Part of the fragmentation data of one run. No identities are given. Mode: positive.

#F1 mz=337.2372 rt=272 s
337.2329 <0.12>
301.2162 <0.37>
289.2158 <1.00>
275.2003 <0.15>
273.2225 <0.25>
257.2262 <0.26>
255.2103 <0.37>
245.2254 <0.10>
243.2108 <0.52>
229.1956 <0.22>
187.1480 <0.12>
173.1324 <0.12>
161.1323 <0.18>
159.1168 <0.11>
149.1322 <0.19>
133.1012 <0.15>
119.0857 <0.15>
109.1013 <0.12>
107.0857 <0.11>
95.0859 <0.28>
81.0703 <0.13>
69.0704 <0.13>

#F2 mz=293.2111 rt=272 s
177.1272 <0.35>
163.1115 <0.36>
151.1117 <1.00>
137.0959 <0.30>
133.1012 <0.28>
121.1013 <0.28>
119.0857 <0.29>
109.1014 <0.35>
107.0857 <0.41>
99.0806 <0.32>
95.0859 <0.77>
95.0494 <0.46>
93.0703 <0.55>
91.0547 <0.23>
83.0860 <0.30>
81.0704 <0.60>
79.0548 <0.33>
71.0861 <0.71>
69.0705 <0.31>
67.0548 <0.39>
64.0044 <0.32>
55.0550 <0.29>

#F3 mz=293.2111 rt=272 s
177.1271 <0.24>
163.1119 <0.25>
155.1066 <0.17>
151.1116 <1.00>
149.0958 <0.17>
137.0961 <0.16>
135.1165 <0.16>
133.1013 <0.24>
119.0856 <0.21>
109.1014 <0.20>
107.0857 <0.28>
99.0808 <0.18>
95.0859 <0.45>
95.0495 <0.42>
93.0702 <0.26>
91.0544 <0.17>
83.0860 <0.16>
81.0703 <0.32>
79.0546 <0.16>
71.0861 <0.44>
67.0549 <0.24>
64.0950 <0.20>

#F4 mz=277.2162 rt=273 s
277.2159 <0.36>
161.1319 <0.18>
149.1322 <0.33>
147.1166 <0.29>
135.1168 <0.50>
133.1012 <0.32>
121.1013 <0.66>
119.0856 <0.31>
111.0807 <0.38>
109.1014 <0.32>
107.0857 <0.70>
105.0701 <0.25>
95.0859 <0.63>
93.0702 <1.00>
91.0546 <0.23>
83.0859 <0.31>
81.0703 <0.69>
79.0547 <0.51>
69.0704 <0.39>
67.0548 <0.51>
55.0549 <0.25>
55.0185 <0.22>

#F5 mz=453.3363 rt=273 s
219.1741 <0.26>
215.1794 <0.36>
201.1635 <1.00>
189.1638 <0.92>
187.1478 <0.63>
175.1482 <0.50>
173.1325 <0.44>
163.1481 <0.29>
161.1324 <0.33>
159.1167 <0.62>
147.1167 <0.35>
145.1012 <0.59>
135.1169 <0.34>
133.1012 <0.63>
121.1013 <0.65>
119.0857 <0.73>
109.1015 <0.46>
107.0858 <0.73>
105.0700 <0.38>
95.0859 <0.70>
93.0703 <0.32>
81.0704 <0.37>

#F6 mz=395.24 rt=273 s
395.2401 <0.19>
335.2180 <0.10>
312.1190 <0.04>
311.1169 <0.53>
221.1152 <0.04>
195.0991 <0.06>
182.1541 <0.15>
99.1002 <0.04>
98.0968 <1.00>
57.0705 <0.03>

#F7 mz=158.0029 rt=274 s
153.9557 <0.03>
146.9612 <0.05>
135.9699 <0.02>
135.9453 <0.09>
133.9746 <0.03>
128.9508 <0.20>
125.0026 <0.95>
117.9597 <0.12>
115.9643 <0.20>
114.9719 <0.02>
107.9507 <0.03>
106.9922 <1.00>
102.0917 <0.04>
97.0079 <0.30>
92.9484 <0.02>
90.9481 <0.03>
88.9688 <0.03>
78.9975 <0.19>
76.9335 <0.04>
74.9381 <0.08>
72.9377 <0.03>
55.9351 <0.16>

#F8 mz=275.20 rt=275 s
275.2002 <0.86>
161.1324 <0.20>
159.1169 <0.24>
147.1167 <0.60>
145.1012 <0.29>
135.0806 <0.15>
133.1012 <1.00>
131.0855 <0.24>
121.1014 <0.27>
119.0857 <0.71>
109.1015 <0.16>
107.0858 <0.36>
105.0702 <0.81>
95.0859 <0.37>
93.0702 <0.34>
91.0546 <0.49>
83.0859 <0.14>
81.0703 <0.44>
79.0547 <0.21>
69.0705 <0.27>
67.0548 <0.26>
55.0549 <0.22>

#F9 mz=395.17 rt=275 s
312.1209 <0.04>
311.1169 <0.53>
195.0990 <0.05>
182.1539 <0.15>
99.1002 <0.03>
98.0968 <1.00>
96.0811 <0.03>

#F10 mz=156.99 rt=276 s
133.9746 <0.15>
126.9556 <0.03>
125.0026 <1.00>
115.9643 <0.94>
114.9654 <0.02>
113.9638 <0.03>
110.0715 <0.02>
106.9922 <0.94>
102.0915 <0.02>
97.0079 <0.31>
92.9485 <0.09>
78.9975 <0.18>
74.9381 <0.30>
72.9377 <0.02>
53.9397 <0.03>

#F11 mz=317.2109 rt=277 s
317.2104 <0.59>
299.2003 <0.19>
257.1900 <0.04>
257.1518 <0.05>
239.1422 <0.03>
229.1216 <0.22>
215.1061 <0.05>
204.1101 <0.10>
203.1065 <1.00>
189.0913 <0.04>
187.0753 <0.18>
175.0753 <0.12>
163.0751 <0.32>
133.1008 <0.03>
121.1011 <0.05>
119.0856 <0.03>
107.0861 <0.03>
95.0860 <0.05>
93.0702 <0.03>
69.0702 <0.05>
60.0451 <0.05>
55.0548 <0.04>

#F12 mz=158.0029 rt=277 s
158.0026 <0.02>
153.9557 <0.03>
146.9610 <0.05>
135.9452 <0.09>
133.9746 <0.04>
128.9507 <0.20>
125.0025 <1.00>
117.9596 <0.14>
115.9642 <0.22>
114.9717 <0.02>
107.9507 <0.03>
106.9921 <0.99>
102.0916 <0.04>
97.0079 <0.30>
92.9485 <0.02>
90.9480 <0.03>
88.9688 <0.02>
78.9975 <0.18>
76.9335 <0.04>
74.9380 <0.09>
72.9376 <0.03>
55.9351 <0.15>

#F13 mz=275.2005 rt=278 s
275.2003 <0.83>
161.1323 <0.20>
159.1167 <0.26>
149.0959 <0.20>
147.1167 <0.66>
145.1009 <0.31>
135.1167 <0.17>
133.1011 <1.00>
131.0855 <0.28>
121.1011 <0.22>
119.0856 <0.77>
109.1014 <0.20>
107.0858 <0.38>
105.0701 <0.75>
95.0859 <0.30>
93.0702 <0.35>
91.0546 <0.44>
81.0703 <0.52>
79.0547 <0.28>
69.0704 <0.22>
67.0548 <0.30>
55.0549 <0.20>

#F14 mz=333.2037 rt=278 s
333.2034 <1.00>
330.9719 <0.07>
315.1897 <0.07>
286.8535 <0.07>
251.1280 <0.06>
219.1033 <0.06>
135.0799 <0.07>
107.0857 <0.22>
95.0859 <0.08>
81.0703 <0.08>

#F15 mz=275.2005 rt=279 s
275.2001 <0.61>
161.1324 <0.24>
159.1166 <0.23>
147.1167 <0.67>
145.1011 <0.26>
135.1168 <0.27>
134.1046 <0.24>
133.1011 <1.00>
131.0855 <0.24>
121.1013 <0.32>
119.0856 <0.79>
109.1014 <0.25>
107.0858 <0.43>
105.0701 <0.89>
95.0858 <0.45>
93.0702 <0.57>
91.0546 <0.47>
81.0703 <0.71>
79.0547 <0.34>
69.0704 <0.30>
67.0548 <0.45>
55.0549 <0.26>

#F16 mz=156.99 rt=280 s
133.9747 <0.17>
130.0083 <0.03>
126.9557 <0.04>
125.0026 <0.98>
115.9643 <1.00>
113.9641 <0.02>
110.0716 <0.02>
106.9922 <0.96>
102.0918 <0.02>
97.0079 <0.30>
92.9485 <0.10>
78.9975 <0.18>
74.9381 <0.29>
72.9377 <0.03>

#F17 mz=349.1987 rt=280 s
331.1555 <0.03>
283.1193 <0.02>
276.1284 <0.11>
275.1252 <1.00>
269.1057 <0.09>
267.0912 <0.03>
251.0936 <0.03>
247.1284 <0.02>
213.0798 <0.02>
159.1167 <0.03>
133.1029 <0.03>
114.0915 <0.03>
81.0704 <0.03>

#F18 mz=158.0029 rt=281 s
153.9558 <0.03>
146.9613 <0.05>
135.9697 <0.02>
135.9453 <0.10>
133.9747 <0.03>
130.0078 <0.02>
128.9508 <0.19>
125.0026 <1.00>
117.9597 <0.14>
115.9643 <0.21>
107.9508 <0.03>
106.9922 <0.99>
102.0917 <0.04>
97.0079 <0.29>
92.9486 <0.02>
90.9481 <0.03>
88.9689 <0.02>
78.9975 <0.18>
76.9335 <0.05>
74.9380 <0.08>
72.9377 <0.02>
55.9351 <0.14>

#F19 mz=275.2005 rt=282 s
275.2001 <0.84>
161.1323 <0.26>
159.1166 <0.31>
149.0957 <0.19>
147.1167 <0.91>
145.1008 <0.34>
133.1011 <1.00>
131.0852 <0.27>
121.1012 <0.26>
119.0856 <0.83>
109.1013 <0.19>
107.0856 <0.41>
105.0701 <0.95>
95.0857 <0.39>
93.0700 <0.35>
91.0546 <0.50>
83.0858 <0.18>
81.0703 <0.46>
79.0545 <0.28>
69.0704 <0.27>
67.0548 <0.35>
55.0549 <0.24>

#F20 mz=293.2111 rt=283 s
177.1271 <0.32>
161.0960 <0.31>
151.1116 <1.00>
133.1012 <0.21>
131.0853 <0.11>
121.1010 <0.11>
119.0856 <0.16>
117.0703 <0.11>
109.1013 <0.16>
107.0858 <0.16>
105.0702 <0.14>
99.0808 <0.27>
95.0859 <0.28>
95.0494 <0.21>
93.0702 <0.22>
91.0546 <0.18>
81.0703 <0.34>
79.0547 <0.14>
71.0861 <0.55>
69.0705 <0.13>
67.0548 <0.26>
55.0549 <0.11>

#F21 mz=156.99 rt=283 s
133.9746 <0.16>
126.9555 <0.02>
125.0026 <0.91>
115.9642 <1.00>
113.9638 <0.02>
106.9922 <0.88>
102.0916 <0.02>
97.0079 <0.27>
92.9485 <0.10>
78.9975 <0.16>
74.9381 <0.31>
72.9377 <0.02>

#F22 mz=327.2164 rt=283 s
161.0961 <0.13>
153.1273 <1.00>
151.1116 <0.32>
147.1167 <0.53>
131.0856 <0.11>
119.0857 <0.15>
107.0856 <0.16>
105.0701 <0.16>
99.0807 <0.17>
95.0858 <0.18>
95.0495 <0.14>
93.0703 <0.27>
91.0547 <0.14>
83.0860 <0.22>
83.0496 <0.26>
81.0704 <0.25>
81.0340 <0.21>
79.0547 <0.25>
71.0861 <0.33>
69.0704 <0.13>
67.0548 <0.26>
55.0549 <0.12>

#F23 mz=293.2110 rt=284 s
177.1275 <0.29>
161.0959 <0.30>
151.1118 <1.00>
147.1170 <0.19>
133.1015 <0.23>
121.1013 <0.20>
119.0856 <0.28>
109.1016 <0.25>
107.0859 <0.34>
105.0702 <0.25>
99.0808 <0.28>
95.0859 <0.52>
95.0495 <0.34>
93.0703 <0.47>
91.0547 <0.33>
83.0860 <0.19>
81.0703 <0.67>
79.0548 <0.25>
71.0862 <0.62>
69.0705 <0.23>
67.0548 <0.63>
55.0550 <0.30>

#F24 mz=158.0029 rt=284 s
153.9558 <0.03>
146.9613 <0.05>
135.9697 <0.03>
135.9454 <0.09>
133.9746 <0.05>
130.0078 <0.02>
128.9508 <0.17>
125.0026 <1.00>
117.9596 <0.17>
115.9643 <0.26>
107.9506 <0.03>
106.9922 <0.99>
102.0917 <0.04>
97.0079 <0.30>
92.9484 <0.02>
90.9480 <0.03>
88.9688 <0.03>
78.9975 <0.18>
76.9335 <0.05>
74.9381 <0.09>
72.9377 <0.02>
55.9351 <0.15>

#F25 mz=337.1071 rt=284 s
337.1067 <0.13>
319.0964 <0.17>
290.0883 <0.04>
289.0857 <0.36>
262.0945 <0.03>
261.0907 <0.37>
259.0746 <0.06>
231.0804 <0.10>
203.0852 <0.04>
177.0545 <0.10>
176.0465 <0.09>
175.0390 <0.04>
173.0593 <0.03>
163.0390 <0.05>
162.0626 <0.05>
161.0596 <0.86>
149.0597 <0.05>
147.0443 <0.07>
135.0441 <0.53>
132.0525 <0.04>
131.0492 <1.00>
103.0546 <0.05>

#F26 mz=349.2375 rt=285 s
271.2054 <0.49>
259.2054 <0.21>
243.2107 <0.57>
233.2266 <0.19>
231.2105 <1.00>
187.1478 <0.22>
173.1323 <0.26>
159.1167 <0.48>
159.0801 <0.24>
149.1325 <0.20>
147.1166 <0.27>
145.1010 <0.31>
133.1013 <0.24>
131.0853 <0.24>
121.1014 <0.19>
119.0856 <0.37>
107.0857 <0.26>
105.0702 <0.54>
95.0860 <0.40>
93.0702 <0.29>
81.0704 <0.32>
69.0705 <0.39>

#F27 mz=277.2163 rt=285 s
277.2161 <0.66>
163.1480 <0.21>
161.1323 <0.28>
149.1324 <0.39>
147.1166 <0.39>
135.1168 <0.64>
133.1011 <0.43>
121.1014 <0.61>
119.0855 <0.40>
109.1013 <0.63>
107.0857 <0.91>
105.0700 <0.39>
95.0859 <0.89>
93.0703 <0.85>
91.0546 <0.28>
83.0860 <0.26>
81.0703 <1.00>
79.0547 <0.51>
71.0862 <0.21>
69.0705 <0.36>
67.0548 <0.54>
55.0548 <0.28>

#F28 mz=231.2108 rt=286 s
231.2106 <1.00>
226.9543 <0.10>
175.1480 <0.57>
163.1480 <0.20>
161.1324 <0.54>
149.1323 <0.86>
147.1166 <0.35>
135.1167 <0.84>
133.1016 <0.20>
123.1167 <0.29>
121.1010 <0.43>
119.0858 <0.19>
109.1013 <0.41>
107.0857 <0.32>
105.0701 <0.23>
97.1015 <0.16>
95.0859 <0.54>
93.0702 <0.22>
83.0860 <0.33>
81.0703 <0.30>
69.0704 <0.22>
55.0549 <0.14>

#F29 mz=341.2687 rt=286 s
277.2519 <0.63>
259.2418 <0.81>
233.2263 <0.92>
203.1790 <0.46>
177.1636 <0.46>
175.1479 <0.44>
163.1477 <0.32>
161.1321 <0.30>
149.1323 <0.38>
147.1166 <0.39>
135.1170 <0.27>
133.1012 <0.38>
123.1168 <0.37>
121.1014 <0.42>
119.0855 <0.34>
109.1014 <0.78>
107.0857 <0.59>
105.0700 <0.31>
95.0859 <0.95>
93.0703 <0.29>
81.0704 <1.00>
69.0705 <0.42>

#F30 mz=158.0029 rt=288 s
158.0026 <0.02>
153.9557 <0.03>
146.9612 <0.05>
135.9698 <0.03>
135.9452 <0.08>
133.9746 <0.04>
130.0078 <0.02>
128.9507 <0.16>
125.0025 <1.00>
117.9596 <0.16>
115.9642 <0.25>
107.9505 <0.03>
106.9922 <0.95>
102.0917 <0.04>
97.0079 <0.30>
92.9484 <0.03>
90.9480 <0.03>
88.9687 <0.02>
78.9975 <0.18>
76.9335 <0.04>
74.9380 <0.09>
55.9351 <0.13>

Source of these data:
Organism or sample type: Euphorbiaceae
Instrument: Q-Exactive Plus
Preparation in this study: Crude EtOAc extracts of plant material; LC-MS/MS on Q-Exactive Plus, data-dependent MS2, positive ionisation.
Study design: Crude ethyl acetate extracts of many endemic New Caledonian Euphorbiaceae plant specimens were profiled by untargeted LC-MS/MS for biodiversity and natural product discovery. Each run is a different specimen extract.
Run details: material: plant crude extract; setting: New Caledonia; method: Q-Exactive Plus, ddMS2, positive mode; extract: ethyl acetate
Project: New Caledonian Euphorbiaceae part2
